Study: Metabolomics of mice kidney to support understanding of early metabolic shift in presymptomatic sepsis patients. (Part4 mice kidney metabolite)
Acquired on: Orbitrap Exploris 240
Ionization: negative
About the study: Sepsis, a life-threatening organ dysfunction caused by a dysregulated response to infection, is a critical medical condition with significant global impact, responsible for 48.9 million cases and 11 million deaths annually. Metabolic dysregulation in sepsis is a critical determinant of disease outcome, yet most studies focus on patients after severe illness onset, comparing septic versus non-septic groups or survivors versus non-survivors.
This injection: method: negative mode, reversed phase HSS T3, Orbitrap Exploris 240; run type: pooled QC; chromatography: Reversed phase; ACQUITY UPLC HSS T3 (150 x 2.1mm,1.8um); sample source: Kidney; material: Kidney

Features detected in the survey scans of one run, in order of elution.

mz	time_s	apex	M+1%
142.999	94	1.5e5	-
112.988	94	1.2e5	-
229.048	94	1.0e5	-
113.989	94	9.9e4	-
85.030	94	8.2e4	-
322.115	94	6.4e4	-
315.885	94	4.3e5	-
317.882	94	2.4e5	-
290.088	94	2.0e5	-
254.015	94	1.7e5	-
279.908	94	1.1e5	-
103.004	94	9.2e4	-
325.913	94	9.0e4	-
289.937	94	8.9e4	-
351.861	94	6.1e4	-
253.131	95	1.4e5	-
71.014	96	1.8e5	-
215.937	96	1.7e5	-
227.937	96	1.0e5	-
232.939	96	9.4e4	-
274.025	96	8.5e4	-
319.947	96	7.3e4	-
320.955	96	6.3e4	-
259.876	96	1.5e5	-
119.035	96	1.2e5	-
159.011	96	9.1e4	-
222.911	96	7.6e4	-
390.870	96	5.7e4	-
89.024	97	4.0e5	-
221.902	97	3.5e5	-
257.879	97	2.5e5	-
207.051	97	2.3e5	9
125.018	97	1.7e5	-
177.913	97	1.3e5	-
223.901	97	1.1e5	20
228.081	97	8.0e4	-
245.126	97	7.2e4	-
339.838	97	6.4e4	-
275.089	98	3.6e5	15
331.916	98	9.1e4	-
171.947	98	7.3e4	-
333.913	98	6.0e4	-
257.819	99	1.8e5	-
257.915	99	8.5e4	-
255.822	100	1.7e5	-
287.008	100	1.7e5	-
273.910	100	5.3e4	-
197.808	101	3.1e5	-
219.845	101	2.3e5	-
221.842	101	1.5e5	-
287.926	101	1.2e5	-
317.937	101	9.3e4	-
289.923	101	8.5e4	-
259.816	101	6.2e4	-
196.028	101	6.0e4	-
251.949	101	5.8e4	-
319.934	101	5.4e4	-
195.811	101	2.4e5	-
228.846	101	9.4e4	-
144.923	102	2.8e5	4
163.847	102	2.4e5	-
119.908	102	1.6e5	-
199.805	102	1.4e5	-
101.934	102	1.3e5	-
134.895	102	1.1e5	-
115.921	102	1.1e5	-
301.152	102	8.4e4	-
99.926	102	6.9e4	-
98.939	102	6.2e4	-
163.897	102	5.9e4	-
121.905	102	5.9e4	-
142.914	102	5.4e4	-
270.911	103	1.6e5	-
146.046	103	8.3e4	-
280.939	103	5.7e4	-
187.874	104	1.5e5	-
163.941	104	1.4e5	-
272.908	104	9.4e4	-
197.902	104	3.5e5	-
161.850	104	2.4e5	-
209.834	104	2.0e5	-
219.863	104	1.3e5	-
199.899	104	1.3e5	-
165.844	104	9.3e4	-
189.871	104	9.0e4	-
145.014	104	8.7e4	-
123.878	104	8.5e4	-
265.890	104	7.9e4	-
227.937	104	7.8e4	-
213.873	104	7.6e4	-
303.913	104	7.2e4	-
283.856	104	7.1e4	-
275.919	104	6.8e4	-
143.884	104	6.5e4	-
101.024	104	6.4e4	-
168.836	104	5.5e4	-
238.875	105	1.1e5	-
153.913	105	1.0e5	-
293.885	105	8.8e4	-
269.879	105	8.0e4	-
91.912	105	6.5e4	-
230.843	105	6.4e4	-
248.904	105	6.2e4	-
137.899	106	3.9e5	3
201.136	106	2.7e5	10
155.874	106	1.4e5	-
511.793	106	8.5e4	22
307.856	106	8.4e4	-
133.907	106	8.2e4	-
336.859	106	6.7e4	-
231.871	106	5.7e4	-
279.908	106	5.4e4	-
132.868	106	2.5e5	-
134.865	106	1.9e5	-
229.874	106	1.6e5	-
180.900	106	9.2e4	-
157.872	106	9.0e4	-
136.863	106	8.5e4	-
102.934	106	6.4e4	-
230.115	107	2.5e5	-
179.936	107	1.0e5	-
239.903	107	7.8e4	-
220.909	107	5.4e4	-
358.209	108	3.1e5	15
261.109	108	7.4e4	-
175.025	108	7.2e4	-
227.115	109	3.1e5	-
342.087	109	6.8e4	-
251.115	109	9.1e4	-
223.109	109	8.2e4	-
270.010	110	4.3e5	-
400.055	110	4.2e5	18
262.003	110	4.0e5	8
419.933	110	4.0e5	19
330.072	110	2.3e5	-
349.120	110	2.0e5	-
251.973	110	1.9e5	-
198.994	110	1.8e5	-
517.134	110	1.5e5	-
303.005	110	1.4e5	-
286.062	110	1.3e5	-
232.931	110	1.2e5	-
373.927	110	1.2e5	20
324.036	110	1.2e5	-
278.049	110	1.1e5	-
491.007	110	1.0e5	-
103.920	110	9.9e4	-
653.940	110	9.2e4	39
242.015	110	9.1e4	-
241.945	110	9.0e4	-
208.972	110	9.0e4	-
299.136	110	8.8e4	-
87.925	110	8.1e4	-
229.937	110	7.8e4	-
89.941	110	7.6e4	-
335.076	110	7.4e4	-
345.045	110	7.2e4	-
349.058	110	6.5e4	-
436.032	110	6.5e4	-
316.036	110	5.9e4	-
185.947	110	5.8e4	-
175.942	110	5.7e4	-
116.072	110	5.6e4	-
284.992	110	5.5e4	-
243.942	110	5.4e4	-
446.061	111	3.1e5	20
250.965	111	2.7e5	-
188.941	111	1.1e5	15
252.962	111	8.4e4	-
258.999	111	7.8e4	-
307.000	111	7.6e4	-
143.952	111	5.7e4	-
128.878	111	5.5e4	-
240.937	111	2.6e5	-
328.982	111	2.4e5	-
276.139	111	1.5e5	-
242.934	111	1.4e5	-
143.935	111	1.2e5	-
318.953	111	1.1e5	-
276.913	111	1.0e5	-
374.987	111	9.8e4	-
278.910	111	9.4e4	-
582.866	111	9.4e4	-
213.918	111	7.9e4	-
158.908	111	7.6e4	-
273.972	111	6.4e4	-
203.889	111	5.5e4	-
101.941	112	1.4e5	-
274.859	112	7.3e4	-
299.919	112	6.0e4	-
136.910	113	6.5e4	-
180.973	113	7.3e4	-
549.167	113	7.3e4	-
323.029	113	6.8e4	-
286.026	114	9.6e4	-
303.913	114	7.9e4	-
329.966	115	3.2e5	-
272.173	115	2.8e5	11
337.997	115	2.4e5	9
208.028	115	2.0e5	-
348.026	115	1.9e5	16
304.869	115	1.7e5	15
173.093	115	1.1e5	-
511.792	115	9.9e4	21
239.903	115	8.6e4	-
303.029	115	8.1e4	-
291.992	115	6.1e4	-
348.859	115	1.7e5	-
465.787	115	6.9e4	-
256.955	115	6.5e4	-
332.110	115	6.4e4	-
168.836	115	6.0e4	-
162.839	116	2.6e5	-
160.842	116	2.4e5	-
229.874	116	1.6e5	-
272.958	116	1.4e5	-
304.984	116	1.2e5	-
258.978	116	1.2e5	-
128.035	116	1.1e5	-
284.926	116	1.1e5	-
170.833	116	1.0e5	-
178.018	116	9.5e4	-
320.903	116	8.2e4	-
126.881	116	7.3e4	-
305.992	116	7.3e4	-
134.988	116	7.3e4	-
322.900	116	6.9e4	-
170.871	116	6.9e4	-
172.830	116	6.3e4	-
262.929	116	5.8e4	-
463.923	116	5.8e4	-
252.900	116	5.7e4	-
257.819	117	1.6e5	-
333.121	117	1.2e5	-
285.120	117	8.3e4	-
250.929	117	6.7e4	-
231.871	117	5.7e4	-
224.023	117	2.1e5	-
244.167	117	1.0e5	-
119.035	118	8.8e4	-
261.109	118	7.6e4	-
201.957	118	6.9e4	-
243.900	118	6.9e4	-
259.816	118	5.6e4	-
219.845	119	2.3e5	-
255.822	119	1.6e5	-
221.842	119	1.5e5	-
353.913	119	8.3e4	-
355.910	119	6.3e4	-
321.930	119	5.7e4	-
199.805	120	1.3e5	-
163.897	120	7.3e4	-
102.934	120	6.3e4	-
265.851	120	5.4e4	-
123.902	121	1.3e5	-
223.902	121	9.2e4	-
252.916	121	5.4e4	-
129.936	122	3.8e5	-
163.847	122	3.1e5	-
197.808	122	2.9e5	-
161.850	122	2.8e5	-
209.834	122	2.4e5	-
195.811	122	2.3e5	-
144.923	122	2.2e5	-
119.908	122	1.8e5	-
199.899	122	1.5e5	-
173.926	122	1.4e5	-
189.871	122	1.4e5	-
85.947	122	1.2e5	-
238.875	122	1.1e5	-
228.846	122	1.0e5	-
134.895	122	9.8e4	18
293.885	122	9.5e4	-
143.884	122	9.2e4	-
165.844	122	9.0e4	-
213.873	122	8.7e4	-
265.890	122	8.5e4	-
123.878	122	8.3e4	-
283.856	122	8.0e4	-
115.921	122	7.8e4	-
230.843	122	7.0e4	-
275.918	122	7.0e4	-
248.904	122	6.8e4	-
210.879	122	6.7e4	-
141.913	122	5.4e4	-
145.881	122	5.4e4	-
187.874	123	1.9e5	-
129.867	123	1.5e5	-
153.913	123	1.1e5	-
148.879	123	9.7e4	-
157.863	123	5.4e4	-
172.947	124	8.9e4	-
99.926	125	4.3e5	-
174.963	125	2.6e5	17
156.952	125	1.3e5	-
171.968	125	1.3e5	-
127.957	125	8.9e4	-
200.978	125	6.1e4	-
153.958	125	5.4e4	-
202.079	126	3.8e5	11
313.004	126	3.3e5	12
232.976	126	3.2e5	-
268.978	126	2.7e5	6
188.949	126	2.3e5	-
227.973	126	1.8e5	-
185.963	126	1.6e5	-
87.009	126	1.4e5	-
221.012	126	1.2e5	-
201.038	126	1.1e5	-
375.918	126	9.3e4	-
71.014	126	9.1e4	-
115.021	126	8.3e4	-
376.926	126	8.3e4	-
92.034	126	6.4e4	-
189.957	126	6.0e4	-
228.937	126	5.5e4	-
187.978	126	2.6e5	-
229.952	126	2.6e5	13
183.947	126	2.5e5	-
229.972	126	2.0e5	-
420.916	126	1.7e5	23
464.942	126	1.6e5	20
144.959	126	1.4e5	-
203.014	126	1.2e5	-
332.900	126	1.1e5	-
234.976	126	9.8e4	-
377.897	126	8.6e4	-
143.952	126	6.4e4	-
390.906	126	5.9e4	-
432.917	126	5.4e4	-
410.887	127	6.3e4	43
267.944	127	5.6e4	-
196.957	127	5.3e4	-
178.920	128	2.0e5	-
346.880	128	2.0e5	14
392.885	128	7.8e4	-
186.923	128	5.7e4	-
535.829	128	5.6e4	37
210.044	128	2.2e5	-
233.947	128	1.3e5	-
261.073	128	6.0e4	-
134.865	129	1.8e5	-
262.909	129	8.5e4	-
179.928	129	7.0e4	-
171.896	129	6.8e4	-
334.880	129	6.3e4	21
260.909	129	5.7e4	-
225.915	129	5.5e4	-
213.889	130	3.6e5	-
244.130	130	2.8e5	9
215.886	130	2.3e5	-
223.918	130	1.5e5	-
169.899	130	9.3e4	-
259.910	130	5.7e4	-
422.896	130	5.6e4	-
379.877	130	6.6e4	-
228.099	130	5.4e4	-
341.984	133	1.9e5	10
352.013	133	8.4e4	-
362.041	133	7.3e4	-
173.093	133	6.8e4	-
157.968	133	3.6e5	-
133.907	133	7.0e4	-
101.934	135	1.5e5	-
115.921	135	1.1e5	-
98.939	135	6.5e4	-
656.715	136	5.9e4	25
210.880	136	5.4e4	-
123.902	137	1.4e5	-
133.907	138	1.0e5	-
293.885	138	8.7e4	-
265.890	138	7.8e4	-
102.934	138	7.1e4	-
302.988	139	2.0e5	-
203.889	139	5.7e4	-
442.017	140	4.2e5	-
385.983	140	2.6e5	-
304.869	140	2.1e5	15
352.022	140	1.9e5	-
348.859	140	1.8e5	-
336.992	140	1.7e5	-
233.953	140	1.5e5	-
283.946	140	1.3e5	-
232.931	140	1.3e5	-
290.987	140	1.2e5	-
223.924	140	1.1e5	-
188.941	140	1.1e5	15
406.959	140	1.0e5	-
237.055	140	9.2e4	-
230.966	140	9.1e4	-
158.908	140	8.0e4	-
290.971	140	7.6e4	-
312.879	140	7.2e4	-
341.993	140	7.1e4	-
717.883	140	6.7e4	-
229.937	140	6.0e4	-
276.902	140	5.6e4	-
213.918	140	5.6e4	-
185.947	140	5.4e4	-
413.064	140	5.3e4	-
